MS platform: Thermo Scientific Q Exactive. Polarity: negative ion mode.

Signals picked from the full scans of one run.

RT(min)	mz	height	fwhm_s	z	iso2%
7.62	136.024	1.7e6	13	1	-
7.62	328.058	1.1e6	18	-	-
7.72	132.030	7.5e5	26	1	-
8.14	182.989	5.0e5	564	-	-
8.25	114.936	5.9e5	71	-	-
8.26	171.958	5.7e5	64	-	-
8.32	146.966	7.7e5	87	-	-
8.32	173.009	5.8e5	8	-	-
8.33	125.900	5.1e6	67	-	-
8.34	154.062	5.1e5	87	-	-
8.40	96.960	6.3e6	7	-	-
8.41	132.868	6.3e5	52	-	-
8.42	147.947	6.3e5	62	-	-
8.44	110.985	4.0e5	11	-	-
8.60	382.550	1.0e6	7	2	-
8.63	174.016	7.1e5	10	-	-
8.63	606.074	4.4e5	7	1	4
8.64	171.006	4.0e5	10	1	6
8.72	333.059	4.2e5	7	1	-
8.73	662.102	1.2e6	7	1	4
8.78	126.905	5.9e5	77	-	-
8.82	160.935	4.9e5	17	-	-
8.84	143.916	5.5e5	25	-	-
8.85	158.939	8.3e5	18	1	2
8.87	116.929	1.6e6	28	-	-
8.88	99.926	6.8e5	23	-	-
8.91	173.009	1.0e6	7	1	2
8.94	565.048	4.4e5	7	1	8
9.01	125.900	1.2e6	9	-	-
9.10	275.125	6.0e5	7	1	-
9.15	126.905	5.9e5	13	-	-
9.17	94.981	7.4e5	168	-	-
9.18	426.022	1.5e6	14	1	-
9.18	147.030	8.1e5	20	1	-
9.21	126.905	6.1e5	5	-	-
9.21	169.985	3.9e5	8	-	-
9.25	579.027	5.5e5	6	1	4
9.25	134.047	4.9e5	94	1	-
9.29	252.486	4.9e5	5	-	-
9.33	191.020	1.7e7	7	1	2
9.33	111.009	1.4e6	7	1	2
9.33	294.993	5.8e5	3	-	-
9.33	194.030	3.9e5	6	-	-
9.35	196.976	4.7e5	6	1	-
9.36	96.961	3.0e6	3	-	-
9.37	88.988	1.3e6	18	1	-
9.37	97.000	1.0e6	4	-	-
9.37	176.926	4.6e5	4	-	-
9.38	187.996	1.8e6	10	-	-
9.38	184.986	1.3e6	10	1	-
9.39	96.939	1.3e6	4	-	-
9.39	78.936	6.6e5	8	-	-
9.39	125.900	6.5e5	14	-	-
9.40	98.974	9.7e5	4	-	-
9.41	97.000	1.7e6	4	-	-
9.42	96.939	1.5e6	3	-	-
9.42	78.981	5.5e5	5	-	-
9.42	78.936	5.4e5	5	-	-
9.42	125.899	4.9e5	16	-	-
9.44	97.000	1.7e6	6	-	-
9.44	216.928	1.4e6	20	-	-
9.44	98.974	1.2e6	4	-	-
9.44	390.900	1.0e6	12	-	-
9.44	196.951	3.9e5	12	-	-
9.44	176.936	1.1e7	14	-	-
9.44	158.925	1.2e6	13	-	-
9.44	174.947	9.3e5	64	-	-
9.46	96.970	1.2e8	20	1	-
9.46	78.959	4.0e7	19	1	1
9.46	194.946	2.0e7	14	-	-
9.46	292.923	5.1e6	13	1	-
9.47	178.973	1.5e6	34	-	-
9.47	314.905	6.5e5	20	-	-
9.47	412.882	4.2e5	20	-	-
9.49	97.000	1.5e6	2	-	-
9.49	194.937	5.7e5	22	-	-
9.50	98.974	1.0e6	3	-	-
9.51	78.936	6.0e5	9	-	-
9.52	97.001	1.1e6	3	-	-
9.54	96.939	1.6e6	6	-	-
9.54	178.884	1.2e6	12	-	-
9.54	197.895	1.2e6	13	-	-
9.55	96.961	3.2e6	13	-	-
9.57	196.895	1.0e7	13	1	1
9.58	125.900	5.8e5	75	-	-
9.58	194.900	5.5e5	13	-	-
9.58	158.939	5.3e5	18	-	-
9.59	116.929	1.9e6	15	-	-
9.59	96.939	1.1e6	2	-	-
9.62	98.974	6.9e5	9	-	-
9.64	97.000	1.1e6	6	-	-
9.64	78.981	4.3e5	11	-	-
9.67	97.000	9.8e5	4	-	-
9.68	579.027	3.0e6	5	1	4
9.68	289.010	5.1e5	6	-	-
9.68	402.995	4.0e5	6	1	-
9.76	505.988	1.0e7	8	1	3
9.76	603.965	4.1e5	8	1	4
9.77	426.022	1.5e6	8	1	-
9.77	96.939	7.0e5	8	-	-
